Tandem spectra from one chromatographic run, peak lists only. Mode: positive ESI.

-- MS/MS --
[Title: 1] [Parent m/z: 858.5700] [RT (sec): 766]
Product m/z	INTENSITY
243.1908	8
278.1865	8
296.2780	39
314.3136	18
487.3488	5
545.4118	9
644.4538	8
742.5743	9
764.7587	7
773.2732	23
774.1680	9
798.4089	11
799.3081	11
800.6515	100
801.6850	11
840.5032	15
841.4650	6
843.8400	6

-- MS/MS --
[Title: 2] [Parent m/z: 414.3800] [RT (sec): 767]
Product m/z	INTENSITY
123.1169	3
255.2323	9
256.2355	17
272.2588	20
273.2621	35
274.2648	3
301.1412	5
312.2901	31
313.2933	100
314.2962	14
357.3196	8
414.3849	93

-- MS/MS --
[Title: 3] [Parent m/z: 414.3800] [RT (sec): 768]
Product m/z	INTENSITY
312.7299	100
356.3906	4
357.3615	18

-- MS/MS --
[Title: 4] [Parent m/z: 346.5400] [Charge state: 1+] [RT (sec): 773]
Product m/z	INTENSITY
139.1671	100

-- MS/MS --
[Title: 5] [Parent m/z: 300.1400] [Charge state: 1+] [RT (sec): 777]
Product m/z	INTENSITY
68.9476	12
81.1047	14
98.8556	10
130.0680	10
137.0173	15
171.1045	14
210.8209	12
214.9920	21
229.2128	11
240.0857	38
242.1728	57
245.0857	24
258.1294	12
264.0938	18
281.2773	12
282.1895	46
283.3154	100
285.8179	10

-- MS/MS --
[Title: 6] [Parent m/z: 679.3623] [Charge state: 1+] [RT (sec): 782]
Product m/z	INTENSITY
561.2684	7
563.1702	6
594.0847	11
595.1340	10
599.7108	5
619.0314	22
620.2636	4
621.1972	31
622.2054	9
623.4677	3
633.3378	3
635.2271	3
641.2722	4
643.1714	11
644.9328	4
660.8751	8
661.5787	31
662.4563	100

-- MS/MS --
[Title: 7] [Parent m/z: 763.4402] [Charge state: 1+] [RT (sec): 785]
Product m/z	INTENSITY
313.1186	5
369.1806	7
391.2237	6
439.1277	35
495.1906	66
579.3801	100
705.3868	9
763.4354	19

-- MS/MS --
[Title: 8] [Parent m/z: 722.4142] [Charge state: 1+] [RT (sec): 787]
Product m/z	INTENSITY
705.3214	100

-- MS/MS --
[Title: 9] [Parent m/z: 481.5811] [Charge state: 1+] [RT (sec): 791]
Product m/z	INTENSITY
120.0785	5
121.0869	26
181.0848	100
449.4888	90

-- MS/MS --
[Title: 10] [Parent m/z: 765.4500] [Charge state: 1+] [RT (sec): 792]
Product m/z	INTENSITY
680.1524	4
681.0117	3
705.4555	12
706.4053	28
707.3990	100
708.1537	3
747.2993	5
765.4493	42

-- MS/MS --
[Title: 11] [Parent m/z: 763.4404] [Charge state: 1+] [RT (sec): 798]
Product m/z	INTENSITY
120.9659	17
184.0715	2
282.2804	2
304.2621	2
361.2722	5
383.2547	8
384.2600	7
402.2381	12
403.2403	4
439.1313	3
441.2346	3
481.2332	11
482.2340	8
493.5247	2
495.1917	4
579.3789	11
716.4758	2
763.4359	100

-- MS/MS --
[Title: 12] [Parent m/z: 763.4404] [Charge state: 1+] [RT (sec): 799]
Product m/z	INTENSITY
383.2608	6
384.2355	4
402.3049	17
403.2805	19
481.2261	34
482.2405	31
647.2422	5
678.0578	9
678.9623	12
703.3976	8
705.3897	100
706.5660	3
707.5373	5
717.6511	4
718.8393	6
727.2545	4
745.3602	10
746.5493	15

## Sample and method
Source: Homo sapiens
Mass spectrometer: LTQ Velos ETD
Method: lipidomics LC-MS/MS positive mode
Clinical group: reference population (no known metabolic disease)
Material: cerebrospinal fluid
Data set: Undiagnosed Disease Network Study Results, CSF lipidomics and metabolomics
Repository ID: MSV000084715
